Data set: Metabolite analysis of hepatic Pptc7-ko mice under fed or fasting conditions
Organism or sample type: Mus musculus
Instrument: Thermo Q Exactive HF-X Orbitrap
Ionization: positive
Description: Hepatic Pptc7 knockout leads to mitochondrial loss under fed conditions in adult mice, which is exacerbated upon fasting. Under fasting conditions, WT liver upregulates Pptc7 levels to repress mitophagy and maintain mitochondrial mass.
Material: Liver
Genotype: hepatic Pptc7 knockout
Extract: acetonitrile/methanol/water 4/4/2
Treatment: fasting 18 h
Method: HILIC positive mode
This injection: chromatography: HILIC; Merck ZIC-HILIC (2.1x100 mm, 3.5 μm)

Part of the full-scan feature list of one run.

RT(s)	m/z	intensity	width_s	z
620	371.1131	6.8e5	5	-
620	359.2033	4.6e5	4	-
620	400.1325	4.2e5	4	-
620	164.0294	4.1e5	7	-
620	97.0765	4.0e5	14	-
620	792.5322	3.1e5	5	1
620	84.0450	2.8e5	4	-
620	240.0843	2.4e5	4	-
620	85.0290	1.3e6	5	-
620	126.1027	7.4e5	7	-
620	246.1447	3.0e5	4	-
620	156.0420	2.8e5	27	-
620	100.0398	2.7e5	4	-
620	247.0937	2.5e5	5	-
620	782.5105	2.4e5	4	-
621	340.1753	2.4e6	5	1
621	257.1242	7.5e5	5	1
621	101.0714	5.2e5	12	-
621	838.1641	1.1e6	4	1
621	245.0743	4.5e5	4	-
621	374.2171	4.4e5	5	1
621	141.0657	3.4e5	10	-
621	144.9821	2.9e5	19	-
622	140.0682	1.7e6	27	1
622	386.2170	1.4e6	5	1
622	721.5065	1.3e6	10	1
622	556.2185	7.5e5	4	1
622	120.0478	4.1e5	8	-
622	473.2644	3.8e5	11	1
622	288.2895	3.5e5	15	-
622	518.2749	3.4e5	5	1
622	685.4350	3.2e5	11	1
623	133.0608	2.8e6	4	1
623	367.1432	1.8e6	6	1
623	766.5166	9.9e5	4	1
623	138.0580	9.7e5	10	-
623	246.0792	4.7e5	5	-
623	145.0971	3.2e5	5	-
623	752.5005	3.2e5	4	1
623	134.0187	3.1e5	4	-
624	190.1185	2.6e6	4	1
624	126.1026	1.1e6	4	1
624	170.0923	8.2e5	6	-
624	276.1262	1.6e6	4	1
624	162.1124	1.5e6	6	1
624	217.1182	4.2e5	4	-
624	708.5115	2.5e5	12	1
626	270.0639	3.2e6	7	1
626	326.1078	8.8e5	5	-
626	310.0564	8.1e5	7	-
626	290.0867	5.8e5	6	-
626	348.0896	3.9e5	5	-
626	194.1387	3.7e5	10	-
626	194.1176	2.8e5	7	-
626	272.0796	2.4e5	4	-
627	322.1066	1.3e6	5	1
627	148.0790	1.0e6	8	-
627	419.1437	4.0e5	3	-
627	457.1115	2.7e5	3	-
627	344.0883	2.5e5	5	-
628	308.0977	2.6e5	5	-
628	292.1752	3.0e6	6	1
628	170.0324	1.1e6	5	-
628	285.1278	6.8e5	3	-
628	264.1427	3.2e5	4	-
628	230.0447	2.6e5	4	-
629	249.1557	2.9e6	5	1
629	132.4489	1.1e6	7	-
629	131.7056	1.1e6	6	-
629	794.5228	1.0e6	6	1
629	176.0408	4.8e5	5	-
629	190.1298	4.7e5	5	-
629	546.2809	3.6e5	7	1
629	72.0561	3.3e5	6	-
629	87.0794	3.3e5	6	-
629	177.0745	3.2e5	4	-
629	115.0505	3.0e5	7	-
629	210.0541	8.8e5	6	-
629	248.1127	6.7e5	4	-
629	333.2098	4.4e5	6	-
629	131.3058	4.2e5	6	-
629	297.1114	3.7e5	4	-
629	132.8544	3.4e5	5	-
629	270.0944	3.2e5	4	-
629	204.0867	2.4e5	6	-
631	663.4535	2.5e6	31	-
631	332.2064	2.4e6	6	-
631	176.1281	1.8e6	5	1
631	143.0815	9.1e5	4	-
631	376.2327	8.1e5	4	1
631	278.1419	8.0e5	4	-
631	227.1251	5.0e5	9	-
631	470.0473	4.3e5	3	-
631	252.9928	3.8e5	4	-
631	318.3002	2.5e5	26	-
631	265.0850	2.4e5	4	-
632	131.0817	1.5e6	5	-
632	217.1182	1.3e6	4	-
632	374.2171	6.9e5	5	1
632	406.0712	6.5e5	4	-
632	234.0348	5.1e5	4	-
632	380.1121	2.9e5	5	-
632	69.0454	2.8e5	7	-
632	460.2691	2.4e5	5	-
633	88.0762	2.7e6	10	-
633	74.0970	9.6e5	3	-
633	148.0967	8.7e5	7	-
633	190.0708	8.3e5	4	1
633	708.5113	3.4e5	6	1
633	231.1448	2.8e5	4	-
633	191.1025	1.2e6	4	-
633	226.0684	9.1e5	4	-
633	174.1125	7.5e5	6	-
633	138.0580	7.3e5	9	-
633	262.1112	3.6e5	5	-
633	685.4351	3.1e5	8	1
633	289.1187	3.0e5	3	-
633	297.1054	2.6e5	3	-
634	361.1649	1.4e6	5	1
634	283.0833	1.1e6	3	-
634	198.0694	9.7e5	5	1
634	215.0961	6.7e5	5	-
634	227.1139	5.1e5	6	-
634	271.1398	3.3e5	5	-
634	441.1412	3.3e5	2	-
634	230.3216	3.0e5	6	-
634	251.0694	2.5e6	5	-
634	479.1504	2.4e6	3	1
634	184.0902	2.3e6	5	1
634	199.1011	1.2e6	5	1
634	152.1182	6.5e5	4	-
634	220.1055	5.1e5	3	-
634	104.0822	3.8e5	5	-
634	710.2547	3.2e5	2	-
634	234.0771	3.1e5	3	-
634	208.0877	2.8e5	4	-
634	157.0972	2.7e5	5	-
634	229.8680	2.6e5	2	-
635	233.1130	2.3e6	5	1
635	411.1628	1.6e6	3	1
635	246.0908	1.3e6	5	-
635	228.0978	1.2e6	5	-
635	229.1295	8.6e5	5	-
635	497.1403	6.9e5	3	1
635	228.0802	6.7e5	5	-
635	259.0856	6.0e5	5	-
635	686.2571	5.5e5	3	1
635	517.1894	5.4e5	3	1
635	328.1752	5.4e5	9	1
635	688.2736	5.4e5	3	1
635	102.0666	5.2e5	5	-
635	832.1140	5.2e5	3	-
635	174.0308	5.0e5	3	-
635	168.1130	4.9e5	5	-
635	473.1639	4.4e5	4	-
635	201.1169	4.1e5	5	-
635	413.1785	2.8e5	3	-
635	398.0949	2.8e5	3	-
635	515.1741	2.6e5	4	-
635	310.1151	2.5e5	4	-
635	103.0506	2.4e5	6	-
636	379.1214	2.6e6	3	1
636	381.1371	1.8e6	3	1
636	231.0931	1.8e6	6	-
636	243.0909	6.8e5	5	-
636	159.0764	6.0e5	5	-
636	277.0963	5.2e5	6	-
636	206.0850	4.7e5	6	-
636	230.9527	4.0e5	4	-
636	490.1896	3.3e5	3	-
636	342.6243	2.4e5	3	-
636	200.0851	2.4e5	5	-
636	127.0326	2.8e6	5	1
636	541.2051	1.3e6	3	1
636	154.1338	1.3e6	4	-
636	347.1493	5.0e5	3	-
636	95.0609	4.0e5	6	-
636	114.0916	3.8e5	9	-
636	192.1230	3.7e5	5	-
636	349.0995	3.0e5	4	-
637	301.0963	1.4e6	4	1
637	303.1119	1.2e6	4	-
637	245.0834	1.0e6	7	-
637	305.1275	9.0e5	4	-
637	322.1857	9.0e5	6	1
637	789.1673	7.0e5	3	-
637	519.2230	6.7e5	3	-
637	291.0984	6.7e5	4	-
637	232.1175	5.4e5	6	-
637	334.0983	5.0e5	4	-
637	185.0981	4.1e5	3	-
637	273.1377	3.2e5	3	-
637	212.1032	3.2e5	6	-
637	498.2047	3.0e5	3	-
637	420.1072	2.8e5	4	-
637	694.3802	2.8e5	3	2
637	153.9909	2.4e5	3	-
637	111.0267	9.2e5	4	-
637	404.2276	5.6e5	4	-
637	601.2442	4.5e5	3	-
637	100.0761	3.5e5	11	-
637	84.0447	3.3e5	2	-
637	617.2089	2.5e5	2	-
637	275.1348	2.4e5	4	-
638	274.1105	3.1e6	4	1
638	111.0306	2.5e6	4	-
638	582.0610	1.9e6	3	1
638	151.0535	1.5e6	4	-
638	212.0951	1.4e6	4	-
638	328.0903	1.3e6	4	1
638	579.2618	1.1e6	3	1
638	188.0043	1.1e6	3	-
638	849.2053	8.8e5	3	1
638	304.1751	7.6e5	3	-
638	348.0700	7.0e5	3	-
638	267.1349	6.5e5	12	-
638	111.0244	4.9e5	4	-
638	267.0949	4.5e5	4	-
638	558.2445	4.0e5	2	-
638	345.1877	3.7e5	3	-
638	871.1875	3.6e5	2	-
638	180.0877	3.5e5	4	-
638	437.1012	2.9e5	2	-
638	161.0919	2.7e6	4	-
638	227.1025	2.3e6	3	1
638	116.0708	2.2e6	5	1
638	717.1083	1.7e6	3	1
638	215.1025	1.6e6	4	1
638	157.0608	1.5e6	10	-
638	368.1119	1.2e6	3	-
638	897.2159	1.1e6	3	1
638	349.1174	7.4e5	5	1
638	393.1686	6.9e5	5	1
638	772.4725	5.9e5	3	1
638	919.1967	4.1e5	3	-
638	273.1079	3.7e5	4	-
638	433.1750	3.4e5	3	-
638	266.1234	2.8e5	3	-
638	289.8126	2.6e5	3	-
638	290.4540	2.4e5	4	-
639	309.1286	1.2e6	4	1
639	344.0906	6.7e5	4	-
639	174.0873	6.5e5	4	-
639	130.0976	5.3e5	5	-
639	247.0935	4.9e5	3	-
639	318.1660	4.0e5	3	-
639	291.3490	3.4e5	2	-
639	288.9274	3.2e5	2	-
639	630.0707	2.4e6	3	1
639	132.0657	1.5e6	4	-
639	358.1853	8.2e5	7	1
639	126.0551	7.0e5	5	-
639	96.0449	6.3e5	5	-
639	277.1395	4.3e5	3	-
639	175.1077	4.0e5	5	-
639	115.0504	3.3e5	3	-
639	357.1747	3.1e5	4	-
639	646.0425	2.4e5	4	-
640	405.0091	2.0e6	3	1
640	144.0655	1.9e6	5	-
640	168.0654	8.9e5	3	-
640	422.0356	7.3e5	3	-
640	625.1152	4.4e5	3	-
640	213.1232	3.6e5	10	-
640	487.1425	3.6e5	2	-
640	247.1657	3.5e5	6	-
640	535.1637	3.4e5	3	-
640	597.2184	3.3e5	3	-
640	470.1436	3.3e5	4	-
640	98.0605	2.8e5	4	-
640	233.1241	2.7e5	3	-
640	415.2112	2.6e5	6	-
641	937.1543	6.4e5	4	1
641	288.1917	4.7e5	4	-
641	309.4193	3.9e5	5	-
641	712.0922	2.8e5	2	-
642	754.1583	1.7e6	4	1
642	386.0680	4.0e5	5	-
642	142.0323	3.5e5	4	-
642	233.0590	1.9e6	4	1
642	306.0751	1.1e6	5	-
642	162.0219	9.8e5	5	-
642	76.0221	5.5e5	5	-
642	291.0644	5.3e5	4	-
642	340.0809	3.4e5	6	-
642	166.0533	3.2e5	5	-
642	356.0752	2.5e5	5	-
643	203.1390	2.8e6	5	-
643	346.0468	1.8e6	5	1
643	637.1572	1.1e6	4	1
643	100.0220	1.0e6	4	-
643	308.4402	7.2e5	4	-
643	307.7369	7.0e5	4	-
643	177.0327	6.7e5	5	-
643	80.0501	5.7e5	6	-
643	245.0590	3.8e5	5	-
643	653.1217	3.8e5	5	-
643	590.2141	3.3e5	3	-
643	322.0698	3.2e5	5	-
643	290.0803	2.9e5	5	-
644	102.0554	2.0e6	6	-
644	131.0472	9.5e5	5	-
644	561.2806	3.3e5	6	-
644	492.1071	2.8e5	4	-
644	172.0733	2.4e5	5	-
644	809.5226	1.2e6	7	1
644	790.1038	9.3e5	3	-
644	659.1384	6.2e5	5	-
644	334.1857	4.3e5	6	-
644	202.0710	3.5e5	5	-
644	613.1588	3.1e5	4	-
644	302.0542	2.5e5	4	-
645	147.5141	1.1e6	2	-
645	146.6407	1.0e6	2	-
645	352.0547	6.3e5	6	-
645	125.0712	5.9e5	7	-
645	230.1135	4.9e5	4	-
645	130.4140	4.7e5	6	-
645	225.0536	3.9e5	7	-
645	242.0634	3.6e5	4	-
645	344.2064	3.2e5	2	-
645	226.0498	2.4e5	6	-
645	275.1599	3.3e6	5	1
645	191.0402	5.0e5	5	-
645	146.9631	4.8e5	6	-
645	205.0818	4.7e5	3	-
645	132.1754	4.4e5	3	-
645	197.1032	3.4e5	3	-
645	173.0921	3.1e5	5	-
645	145.0609	2.5e5	6	-
645	107.0607	2.5e5	11	-
646	190.1185	1.2e6	5	-
646	185.0323	5.7e5	4	-
646	791.5113	3.6e5	3	1
646	473.2646	2.7e5	21	-
646	151.0476	2.5e5	4	-
646	255.0644	5.3e5	5	-
646	249.1557	4.7e5	5	-
646	241.0487	4.4e5	4	-
647	381.1589	1.4e6	8	-
647	133.0738	1.3e6	4	-
647	74.0971	1.0e6	11	-
647	261.1266	5.8e5	13	-
647	133.0600	3.9e5	3	-
647	620.0995	3.8e5	3	-
647	111.0920	3.5e5	22	-
647	146.0189	3.3e5	3	-
647	244.2634	2.9e5	45	-
647	182.0317	2.7e5	6	-
647	794.5212	2.7e5	2	-
647	212.1004	2.6e5	3	-
648	100.0874	2.2e6	14	-
648	104.9927	8.4e5	5	-
648	260.0949	4.5e5	8	-
648	144.9822	3.9e5	7	-
648	130.1591	3.7e5	37	-
648	332.1701	3.4e5	6	-
648	554.0779	2.5e5	3	-
648	222.0049	2.4e5	4	-
648	292.1752	1.2e6	8	1
648	222.0550	5.0e5	8	-
649	147.0893	1.2e6	3	-
649	128.0820	6.0e5	4	-
649	87.0446	2.5e5	5	-
649	130.0611	3.0e6	3	-
649	396.1682	2.0e6	5	1
649	124.0871	1.8e6	7	-
649	348.2015	1.7e6	6	1
649	233.1131	1.4e6	7	1
649	86.0606	7.1e5	6	-
649	218.1135	6.8e5	4	-
649	318.5597	6.5e5	5	-
649	263.1712	3.9e5	5	-
649	576.0735	3.3e5	6	-
649	474.1455	3.0e5	4	-
649	169.9858	2.4e5	5	-
650	319.1499	1.5e6	3	-
650	192.0243	4.0e5	6	-
650	261.1013	3.5e5	4	-
650	347.1558	1.6e6	3	1
650	163.0713	5.1e5	5	-
650	317.8184	3.8e5	5	-
650	382.1617	3.1e5	7	-
650	438.1789	2.7e5	4	-
651	380.1550	1.5e6	6	-
651	292.1210	8.4e5	4	-
651	426.9910	8.0e5	4	-
651	394.1524	7.1e5	6	-
651	331.1860	7.0e5	6	-
651	611.0263	6.8e5	5	-
651	247.1288	6.8e5	5	-
651	332.1563	6.5e5	3	-
651	87.0558	5.4e5	5	-
651	234.1335	5.2e5	4	-
651	699.1149	4.6e5	4	-
651	309.1291	4.4e5	11	-
651	766.5166	3.8e5	4	-
651	605.0180	3.7e5	4	-
651	767.5203	3.5e5	2	-
651	144.1019	1.8e6	7	1
